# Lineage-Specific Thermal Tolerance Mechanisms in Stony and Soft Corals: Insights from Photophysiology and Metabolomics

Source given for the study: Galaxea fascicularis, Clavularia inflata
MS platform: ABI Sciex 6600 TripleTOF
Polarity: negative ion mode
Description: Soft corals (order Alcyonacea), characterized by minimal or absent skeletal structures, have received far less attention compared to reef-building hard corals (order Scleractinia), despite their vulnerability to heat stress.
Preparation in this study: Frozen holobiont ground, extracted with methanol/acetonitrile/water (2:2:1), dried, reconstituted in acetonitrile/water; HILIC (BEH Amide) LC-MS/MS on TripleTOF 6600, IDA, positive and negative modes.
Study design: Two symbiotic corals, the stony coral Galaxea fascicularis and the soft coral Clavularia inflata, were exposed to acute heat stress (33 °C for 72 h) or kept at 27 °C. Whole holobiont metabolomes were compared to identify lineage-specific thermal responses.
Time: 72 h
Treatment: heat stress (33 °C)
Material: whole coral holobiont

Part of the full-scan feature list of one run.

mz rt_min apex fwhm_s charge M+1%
376.906 5.79 5.3e5 15 - -
135.030 5.80 6.2e6 7 - -
93.009 5.80 5.2e6 6 - -
187.109 5.80 5.6e5 4 - -
193.035 5.81 3.5e6 7 - -
130.051 5.81 3.3e6 7 - -
202.120 5.81 1.4e6 7 - -
163.025 5.81 1.1e6 8 - -
243.018 5.81 8.0e5 5 - -
181.072 5.81 6.8e5 7 - -
103.004 5.81 5.2e5 17 - -
165.041 5.82 1.5e6 8 - -
195.051 5.82 1.2e6 8 - -
295.067 5.82 5.5e5 7 - -
248.078 5.83 3.1e6 3 1 9
157.062 5.83 2.2e6 5 - -
146.082 5.83 1.5e6 4 - -
220.119 5.83 1.1e6 4 - -
426.190 5.83 6.0e5 3 - -
82.041 5.84 4.8e6 30 - -
116.929 5.84 2.2e6 6 - -
285.029 5.84 8.9e5 7 - -
207.051 5.84 6.2e5 11 - -
212.068 5.84 5.7e5 9 - -
99.020 5.85 9.2e6 3 - -
75.009 5.85 4.2e6 10 - -
158.046 5.85 3.8e6 5 1 8
201.125 5.85 1.2e6 3 - -
161.960 5.85 5.2e5 3 - -
191.056 5.86 8.1e5 13 - -
101.024 5.87 3.2e6 4 - -
341.077 5.87 6.3e5 5 - -
149.072 5.88 5.9e6 5 1 12
116.025 5.88 3.2e6 54 - -
325.089 5.88 2.1e6 5 1 22
225.088 5.88 1.3e6 4 - -
525.161 5.88 1.1e6 3 - -
341.065 5.88 7.7e5 5 - -
225.008 5.88 7.3e5 3 - -
599.117 5.88 7.2e5 3 - -
423.067 5.88 6.5e5 5 - -
399.045 5.88 5.5e5 3 - -
81.046 5.88 5.2e5 7 - -
325.102 5.90 1.9e6 4 1 15
167.083 5.90 1.0e6 5 - -
509.189 5.90 1.0e6 3 - -
82.041 5.91 4.6e6 10 - -
90.010 5.91 2.3e6 37 - -
122.036 5.91 1.8e6 21 - -
133.014 5.91 1.7e6 3 - -
117.021 5.91 1.4e6 28 - -
407.093 5.91 5.9e5 5 - -
269.115 5.92 9.6e5 3 - -
339.093 5.93 6.0e5 5 - -
125.024 5.93 5.6e5 4 - -
187.025 5.93 5.4e5 5 - -
106.041 5.94 7.1e6 13 - -
93.009 5.94 5.7e6 11 - -
175.061 5.94 1.2e6 4 - -
193.072 5.95 5.1e6 4 1 8
205.036 5.95 6.0e5 4 - -
161.046 5.96 2.5e6 5 1 8
374.992 5.97 6.8e5 9 - -
165.989 5.97 5.2e5 11 - -
99.020 5.98 1.0e7 5 - -
359.015 5.98 1.7e6 11 - -
172.063 5.98 1.3e6 180 - -
178.087 5.98 6.3e5 5 - -
404.105 6.00 2.3e6 3 1 14
205.000 6.00 1.8e6 17 - -
377.086 6.00 1.3e6 4 - -
197.808 6.00 6.5e5 6 - -
379.082 6.00 5.4e5 3 - -
259.094 6.01 7.2e5 3 - -
195.906 6.02 1.4e6 10 - -
343.037 6.02 1.1e6 10 1 37
236.990 6.02 9.5e5 14 - -
503.162 6.02 5.6e5 3 - -
194.906 6.03 8.6e6 10 - -
117.929 6.03 9.2e5 11 - -
176.093 6.04 7.1e5 15 - -
116.929 6.05 7.3e6 5 - -
106.041 6.06 7.1e6 48 - -
82.041 6.06 4.4e6 3 - -
99.020 6.07 9.3e6 16 - -
91.030 6.07 8.1e6 44 - -
101.024 6.07 7.4e6 3 - -
87.009 6.07 5.1e6 3 - -
112.015 6.07 3.3e6 64 - -
164.039 6.07 6.2e5 3 - -
118.051 6.07 5.7e5 4 - -
75.009 6.08 5.7e6 13 - -
282.096 6.08 3.0e6 3 1 12
156.103 6.08 1.1e6 3 - -
172.098 6.08 8.5e5 3 - -
85.006 6.08 8.4e5 2 - -
199.022 6.12 4.8e6 4 - -
283.029 6.12 2.1e6 12 1 15
445.032 6.12 8.3e5 3 - -
100.986 6.12 7.0e5 3 - -
